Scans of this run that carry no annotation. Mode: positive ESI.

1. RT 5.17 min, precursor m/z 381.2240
381.223 100
379.216 26
363.264 23
159.096 19
343.206 18
218.965 17
137.055 16
265.137 16
362.296 16
165.088 15
210.127 15
361.139 14
364.205 13
105.033 13
352.195 13
379.106 13
247.133 13
365.319 13
204.178 12
340.266 12
361.195 12
279.248 11

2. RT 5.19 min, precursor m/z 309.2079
291.190 100
177.127 38
149.088 37
187.118 36
307.205 36
111.084 35
143.107 33
109.099 32
207.136 32
251.088 31
261.181 31
307.133 30
105.035 29
307.073 29
173.089 29
195.122 29
293.239 28
166.936 27
291.146 27
215.022 26
265.212 26
292.160 26

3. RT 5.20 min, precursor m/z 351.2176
349.201 100
95.094 32
312.131 31
89.037 28
143.081 25
233.154 25
163.069 25
284.189 24
89.055 24
293.167 24
105.028 23
349.298 23
271.206 21
315.188 21
152.097 21
209.119 21
194.928 20
349.148 20
109.029 19
220.052 19
263.062 18
333.220 17

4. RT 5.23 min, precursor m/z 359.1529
163.072 100
179.069 43
105.036 30
179.017 19
121.024 16
357.226 14
163.037 12
357.199 11
305.205 10
217.142 10
111.081 9
357.298 9
337.062 9
339.254 8
285.223 8
159.122 7
247.088 7
274.112 7
349.675 7
265.190 7
305.231 7
357.073 7

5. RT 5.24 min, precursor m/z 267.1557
267.153 100
256.133 22
233.162 16
162.127 15
149.094 14
248.176 14
263.047 13
135.120 12
265.149 10
141.120 10
196.059 9
230.130 8
251.207 7
157.124 7
265.177 6
147.128 5
264.915 4
122.105 4
263.107 2

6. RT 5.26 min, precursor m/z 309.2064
291.195 100
292.198 33
307.188 23
121.092 22
155.088 22
109.093 21
277.193 21
121.062 20
83.083 20
127.053 19
221.152 16
291.134 16
105.028 15
289.171 15
211.083 14
182.086 13
235.124 13
293.202 12
193.810 11
307.148 11
193.128 9
306.155 8

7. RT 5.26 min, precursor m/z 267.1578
239.122 100
221.202 85
249.191 75
255.047 74
251.158 62
183.135 56
221.150 56
214.929 55
258.989 55
189.127 52
231.122 51
223.203 47
193.156 46
169.043 45
245.120 44
157.134 34

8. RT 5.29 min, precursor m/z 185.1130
185.114 100
167.107 23
85.102 12
161.959 10
163.096 9
126.964 8

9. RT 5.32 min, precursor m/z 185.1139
185.115 100
85.103 12
130.085 12
161.099 10
125.093 7

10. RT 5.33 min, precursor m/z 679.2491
365.136 100
337.105 59
366.138 27
338.108 13
367.213 6
335.222 6
367.137 5
365.215 4
335.195 3
677.449 3
338.247 3
337.241 3
363.115 2
677.402 2

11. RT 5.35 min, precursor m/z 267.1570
267.153 100
249.183 16
81.068 14
251.181 13
209.073 10
249.155 8
155.105 7
222.181 7
223.208 7
112.130 7
109.090 6
203.122 5
86.898 3

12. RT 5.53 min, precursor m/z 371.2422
371.242 100
189.112 28
369.260 18
369.235 12
193.087 9
97.098 8
184.173 8
171.081 7
190.112 7
264.238 6
365.194 6
204.971 6
222.125 6
223.163 6
307.282 5
312.248 5
181.121 5
168.106 5
293.220 5
369.131 5
205.088 5
127.089 5

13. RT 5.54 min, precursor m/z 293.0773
293.078 100
291.192 18
174.048 15
175.145 14
115.104 14
291.114 14
165.090 13
231.160 13
113.106 11
277.225 11
271.093 11
121.106 10
277.173 10
131.079 9
149.037 9
218.162 9
269.078 9
275.200 9
197.138 9
245.060 9
249.209 8
190.967 8

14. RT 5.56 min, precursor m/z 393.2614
393.256 100
149.022 11
391.249 11
391.190 9
167.035 9
225.110 9
111.076 9
335.145 9
353.190 8
391.142 7
309.145 7
233.063 7
195.116 7
173.095 6
227.068 6
166.060 6
179.005 6
374.229 6
295.235 6
377.291 6
208.104 6
359.183 6

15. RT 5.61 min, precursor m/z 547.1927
337.101 100
338.111 25
233.073 20
545.363 10
233.046 5
544.388 5
337.040 5
339.108 5
337.211 4
336.973 4
335.218 3
484.253 3
261.122 3
337.242 3
338.250 3
149.054 3
255.087 3
360.161 3
207.096 3
237.112 3
279.125 3
362.141 3

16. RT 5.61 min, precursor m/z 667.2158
337.102 100
337.238 18
357.146 16
338.109 13
335.206 11
233.078 11
353.095 11
665.389 9
373.214 8
365.122 7
353.218 7
665.351 6
167.099 6
351.107 5
321.216 5
209.118 4
665.267 4
211.068 4
227.090 4
265.179 4
203.126 4
351.218 4

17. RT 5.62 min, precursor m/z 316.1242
149.060 100
279.233 15
150.063 12
297.239 6
105.035 6
141.127 6
280.239 4
261.220 3
159.102 3
173.116 2
175.099 2
142.128 2
121.102 2

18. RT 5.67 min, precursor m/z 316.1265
149.060 100
105.033 13
150.064 11
279.229 7

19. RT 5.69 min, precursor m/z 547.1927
337.104 100
338.110 20
233.079 19
545.339 14
337.034 8
545.384 8
255.241 4
545.283 4
245.143 3
545.231 3
371.189 3
237.206 3
344.232 3
339.100 3
123.124 3
254.109 3
291.184 3
339.046 3
268.984 2
296.151 2
403.252 2
544.294 2

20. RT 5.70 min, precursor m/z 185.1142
185.115 100
171.060 9
87.082 8
130.122 6

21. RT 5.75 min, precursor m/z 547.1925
337.102 100
233.077 24
338.105 19
545.359 11
545.306 7
338.057 5
339.087 4
337.018 4
133.067 4
337.249 4
373.225 3
465.043 3
400.208 3
545.251 3
255.098 3
545.168 3
345.162 3
282.209 3
242.193 3
179.143 3
207.052 3
237.216 3

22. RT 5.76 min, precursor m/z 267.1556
249.207 100
221.084 58
205.200 55
155.091 50
231.196 50
183.064 48
127.100 45
249.142 43
109.094 42
265.122 40
125.075 39
173.113 39
223.202 30
251.141 28
129.089 27

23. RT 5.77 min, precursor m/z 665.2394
337.105 100
351.116 66
352.120 20
338.111 16
365.137 13
663.426 13
351.216 10
662.379 8
453.272 6
339.106 6
371.213 6
335.195 6
335.223 5
83.057 5
332.179 5
369.112 5
109.066 5
163.082 5
167.081 5
481.199 5
169.130 5
187.065 5

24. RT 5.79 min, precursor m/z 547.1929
337.100 100
338.102 30
261.104 18
233.082 17
545.345 15
527.318 10
339.105 9
149.062 9
189.111 7
261.150 7
545.161 6
298.084 6
401.273 6
295.114 6
529.232 6
389.201 6
237.221 5
235.132 5
509.305 5
269.082 5
163.068 5
293.210 5

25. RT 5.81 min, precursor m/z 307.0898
291.194 100
163.077 95
105.032 71
164.080 45
255.190 42
291.154 42
193.084 41
179.112 38
151.100 30
179.096 29
149.030 28
290.203 27
243.055 26
246.135 26
262.157 26
277.060 26
165.086 25
163.048 22
205.151 21
133.064 21
165.046 17
105.070 12

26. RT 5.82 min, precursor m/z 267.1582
223.203 100
225.184 95
251.192 81
249.127 74
213.162 70
206.161 65
211.110 63
205.195 59
223.160 59
265.250 58
249.189 51
211.087 47
163.095 42
211.046 41
224.209 38
243.087 35
164.172 21

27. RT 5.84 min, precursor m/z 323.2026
267.130 100
269.124 81
213.042 42
121.099 35
263.237 33
307.268 33
167.059 30
305.262 30
105.077 29
137.003 28
307.246 28
95.055 27
156.992 26
223.162 26
281.056 26
156.946 25
213.021 24
269.065 22
321.156 21
221.118 10

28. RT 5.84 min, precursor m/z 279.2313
109.095 100
123.068 89
261.218 85
223.167 82
160.120 74
167.122 69
95.087 68
123.108 68
205.155 68
83.083 67
131.078 64
193.170 64
223.132 64
153.163 60
175.131 57
219.218 57
165.135 56
220.170 56
277.210 56
106.061 51
263.226 45
263.196 32

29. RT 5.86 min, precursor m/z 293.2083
293.207 100
277.224 33
248.206 19
171.147 16
275.165 15
259.209 15
141.128 14
167.109 14
249.148 13
249.220 13
247.196 12
275.206 12
127.108 12
133.101 12
151.077 12
164.030 12
193.155 12
125.043 11
247.162 11
125.102 10
177.138 10
277.156 10

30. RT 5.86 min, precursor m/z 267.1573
267.156 100
200.048 19
205.198 12
250.143 12
161.113 12
249.219 12
222.184 11
249.115 10
265.088 10
233.003 10
251.147 10
111.117 9
223.211 9
265.166 8
265.139 3

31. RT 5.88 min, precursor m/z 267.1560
267.155 100
251.196 20
135.116 12
249.142 12
249.114 12
265.229 12
249.207 10
111.971 9
128.121 9
166.136 6
251.118 6
179.098 6
232.217 3

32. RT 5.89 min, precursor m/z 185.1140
185.113 100
143.108 28
166.101 25
166.072 23
168.100 18
83.086 16

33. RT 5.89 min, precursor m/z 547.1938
337.105 100
233.080 18
338.093 12
545.336 11
545.288 8
221.143 6
234.067 5
339.115 4
544.297 4
226.226 4
211.097 3
293.208 3
511.343 3
267.219 3
346.207 3
448.231 3
337.031 3
326.715 3
109.103 3
527.303 3
528.352 3
101.049 3

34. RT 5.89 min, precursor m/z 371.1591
371.164 100
135.119 19
203.166 18
353.253 16
93.072 16
369.265 14
111.109 14
200.042 14
81.070 13
227.095 13
257.166 13
351.257 13
177.122 13
181.157 13
278.209 12
351.202 12
130.055 12
346.115 12
174.999 11
209.184 11
309.241 11
335.251 11

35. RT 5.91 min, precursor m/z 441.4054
322.307 100
441.401 78
323.318 33
233.079 16
299.245 12
272.101 10
439.276 10
233.037 10
120.109 9
389.230 9
263.204 9
265.255 9
395.335 9
247.106 9
324.305 8
439.147 8
175.116 8
256.159 8
375.315 8
297.230 7
320.168 7
333.176 7

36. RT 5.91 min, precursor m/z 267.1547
231.201 100
95.044 66
93.060 58
141.082 58
97.094 55
209.112 55
181.051 53
183.114 53
249.131 53
95.084 45
161.059 40
98.989 34
251.230 27
194.863 14

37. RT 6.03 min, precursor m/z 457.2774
457.284 100
455.311 15
437.304 14
241.074 13
221.152 10
100.079 10
137.129 10
293.151 10
454.257 10
217.093 9
436.291 9
335.196 9
264.159 9
133.093 9
423.316 9
149.065 8
406.254 8
123.064 8
301.224 8
437.192 8
277.218 8
349.195 8

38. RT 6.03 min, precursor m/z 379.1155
379.111 100
163.073 37
164.082 31
342.230 22
363.297 21
317.202 20
252.177 20
337.112 18
337.146 17
219.171 15
291.127 15
123.088 15
377.244 15
193.038 15
193.145 15
377.209 15
80.933 13
287.106 13
302.138 13
261.223 13
165.081 12
277.133 12

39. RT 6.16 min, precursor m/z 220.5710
163.078 100
105.033 53
163.062 36
197.010 17

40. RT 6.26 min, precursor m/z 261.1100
261.107 100
201.183 5
163.147 4
147.114 4
245.220 4
173.127 3
256.274 2
201.163 2
189.116 2
196.976 2
146.070 2
215.070 2
205.199 2
239.127 2
204.081 2
227.161 1
259.237 1
183.151 1
123.099 1
187.135 1
119.065 1
149.129 1

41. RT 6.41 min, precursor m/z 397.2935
397.290 100
395.359 21
379.352 12
271.163 11
197.124 10
272.160 8
123.079 8
251.153 8
351.342 8
269.122 7
379.281 7
247.199 7
175.114 7
165.093 7
284.199 7
286.181 6
165.123 6
183.107 6
264.270 6
263.190 6
285.034 6
377.275 5

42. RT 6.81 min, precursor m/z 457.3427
457.345 100
455.332 4
399.306 2
441.333 2
271.239 2
422.358 1
191.162 1
414.374 1
437.330 1
243.146 1
439.354 1
89.063 1
438.337 1
401.302 1
351.680 1
161.082 1
233.215 1
215.113 1
216.177 1
253.207 1
283.244 1
439.316 1

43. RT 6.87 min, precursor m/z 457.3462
457.347 100
455.346 31
207.175 11
229.157 7
189.166 5
233.149 4
455.276 4
437.347 3
247.167 3
437.316 3
208.183 3
299.159 2
438.353 2
441.320 2
121.105 2
89.064 1
353.288 1
439.349 1
455.219 1
234.165 1
343.250 1
230.160 1

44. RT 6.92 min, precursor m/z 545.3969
545.402 100
337.101 11
543.369 4
337.029 2
337.061 2
227.122 2
525.377 2
465.344 1
187.146 1
543.496 1
276.094 1
338.098 1
319.132 1
231.160 1
95.040 1
123.054 1
311.238 1
233.064 1
95.087 1
265.010 1
472.264 1
375.183 1

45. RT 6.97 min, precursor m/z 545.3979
545.396 100
337.106 13
543.362 3
337.063 3
263.230 2
338.114 2
337.022 2
308.167 2
405.272 1
88.052 1
259.088 1
338.038 1
231.135 1
191.149 1
316.701 1
228.131 1
485.339 1
161.113 1
123.094 1
163.068 1
328.205 1
543.305 1

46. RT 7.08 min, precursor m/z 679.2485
365.134 100
337.103 43
677.481 36
366.139 21
338.108 9
365.069 6
367.142 4
243.099 2
339.113 2
676.497 2

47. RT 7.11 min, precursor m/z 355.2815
355.279 100
331.302 10
349.313 6
222.058 6
98.961 5
126.026 5
97.057 5
193.191 5
353.270 5
353.242 4
156.020 4
126.114 4
237.164 4
281.137 4
133.094 4
163.077 4
331.404 4
215.184 4
182.031 4
293.264 4
97.990 3
247.205 3

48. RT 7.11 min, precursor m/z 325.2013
325.203 100
109.106 12
245.232 9
227.205 7
107.078 6
213.222 6
307.254 6
125.134 6
181.138 6
241.183 5
308.256 5
211.078 5
323.285 5
212.996 5
253.111 5
223.153 4
237.187 4
189.167 2
271.745 2
123.139 2

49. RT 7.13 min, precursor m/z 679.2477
365.134 100
337.103 49
677.476 23
366.139 22
338.108 14
676.444 4
369.294 3
367.144 3
367.117 3
677.334 2
676.500 2

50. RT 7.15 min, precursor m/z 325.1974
188.152 100
266.257 91
97.103 84
305.130 84
249.232 83
223.179 77
171.121 69
265.224 67
309.270 66
171.134 62
223.194 61
224.217 61
165.108 58
286.062 56
291.254 53
307.252 52
323.277 44
307.221 42
323.239 42
157.120 33
174.123 31
256.234 20

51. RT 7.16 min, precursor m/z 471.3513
471.356 100
189.110 15
469.326 14
143.073 11
455.329 11
95.084 9
299.177 8
422.379 8
311.233 7
273.075 7
455.285 7
169.114 7
280.182 7
283.244 7
221.101 6
389.191 6
273.113 6
273.147 6
451.364 6
438.337 6
302.223 6
333.182 6

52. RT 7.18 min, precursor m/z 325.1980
325.200 100
111.111 8
141.094 6
141.117 6
139.110 6
197.186 6
169.101 5
273.222 5
255.174 4
193.169 4
179.124 4
199.178 4
323.210 4
165.090 4
291.240 4
273.249 3
323.238 3
265.244 3
266.193 2

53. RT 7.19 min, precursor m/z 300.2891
300.285 100
109.103 15
100.058 11
81.055 11
163.149 11
199.235 11
114.097 11
263.236 10
126.107 10
247.243 9
103.071 9
193.151 9
155.044 8
197.115 8
282.256 7
223.207 7
281.242 6
169.117 6
282.296 6
107.067 5
160.108 3

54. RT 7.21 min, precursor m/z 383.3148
381.274 100
381.097 60
209.181 50
295.224 47
292.272 46
229.193 40
365.274 39
237.175 38
326.188 36
197.001 33
171.147 32
95.086 30
115.113 29
320.059 29
381.140 28
321.213 27
299.226 25
266.892 19
364.263 19
378.288 17
261.104 17
322.258 9

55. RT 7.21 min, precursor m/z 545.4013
337.107 100
525.371 15
233.082 12
338.109 12
543.379 10
227.126 8
264.042 8
125.049 7
165.096 7
193.076 7
301.152 7
219.139 7
232.094 7
527.373 7
139.075 7
543.350 7
89.057 6
204.175 6
135.084 6
275.126 6
267.161 6
289.123 6

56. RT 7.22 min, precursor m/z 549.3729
549.376 100
337.102 29
338.101 10
547.371 9
547.406 8
546.419 7
546.382 6
421.217 4
233.079 4
177.052 4
171.057 3
243.120 3
139.067 3
339.193 3
293.224 3
234.076 3
212.131 3
283.120 3
186.109 3
383.301 2
200.159 2
320.111 2

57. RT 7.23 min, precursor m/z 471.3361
411.320 100
229.212 57
469.297 56
109.062 51
427.345 50
327.094 50
412.343 49
369.291 46
469.355 46
435.314 45
161.133 44
173.115 42
354.277 41
323.246 41
464.303 40
351.254 39
123.095 38
315.160 36
147.062 35
262.114 35
183.175 34
249.221 34

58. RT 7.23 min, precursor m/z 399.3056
399.310 100
397.318 12
143.105 6
189.156 6
206.110 6
205.158 6
106.055 6
133.089 6
380.322 6
397.273 5
189.134 5
261.129 5
334.339 5
382.341 5
118.045 5
341.245 5
167.189 5
157.099 5
113.095 5
233.152 4
379.275 4
243.171 4

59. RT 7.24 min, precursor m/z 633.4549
633.453 100
631.422 13
631.342 4
337.111 4
631.250 2
415.326 2
630.406 2
351.296 2
133.088 2
317.203 2
111.128 2
299.262 2
261.101 2
291.239 2
274.187 2
337.046 2
431.323 2
269.191 2
447.080 2
306.145 2
630.479 2
303.137 1

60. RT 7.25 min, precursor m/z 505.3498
505.350 100
502.388 8
503.335 6
377.195 4
502.435 4
125.090 3
465.319 3
280.235 3
503.406 3
486.350 3
293.211 3
223.084 3
320.251 3
335.220 3
502.333 3
133.070 3
152.093 3
163.138 3
221.104 3
234.166 3
354.169 3
193.084 3

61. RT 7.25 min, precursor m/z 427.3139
409.344 100
411.356 76
166.085 60
95.083 59
159.118 49
165.127 39
171.107 38
123.080 38
160.129 38
185.118 38
105.038 34
229.166 32
410.363 32
99.112 32
189.128 31
191.082 31
128.076 30
215.178 29
386.244 29
145.099 26
177.128 26
274.185 26

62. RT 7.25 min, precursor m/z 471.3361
471.330 100
161.132 26
411.332 21
261.103 11
191.181 10
227.126 10
451.354 10
455.300 9
327.286 8
469.344 8
285.217 8
245.095 7
204.182 7
109.099 7
239.242 7
469.315 6
139.008 6
371.192 6
223.177 6
272.195 6
273.200 6
349.254 6

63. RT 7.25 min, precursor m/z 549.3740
549.376 100
546.401 76
337.107 40
547.405 20
338.110 7
163.085 4
247.154 3
421.226 3
133.075 3
321.212 3
123.116 3
246.743 3
279.256 3
530.427 3
273.166 3
277.191 3
325.264 3
339.263 2
498.262 2
201.116 2
393.204 2
259.061 2

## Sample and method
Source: Homo sapiens
Instrument: maXis
Material: skin swab
Treatment: decomposition of donor body outdoors
Method: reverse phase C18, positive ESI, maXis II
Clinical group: deceased
Extract: 80% methanol
Dataset: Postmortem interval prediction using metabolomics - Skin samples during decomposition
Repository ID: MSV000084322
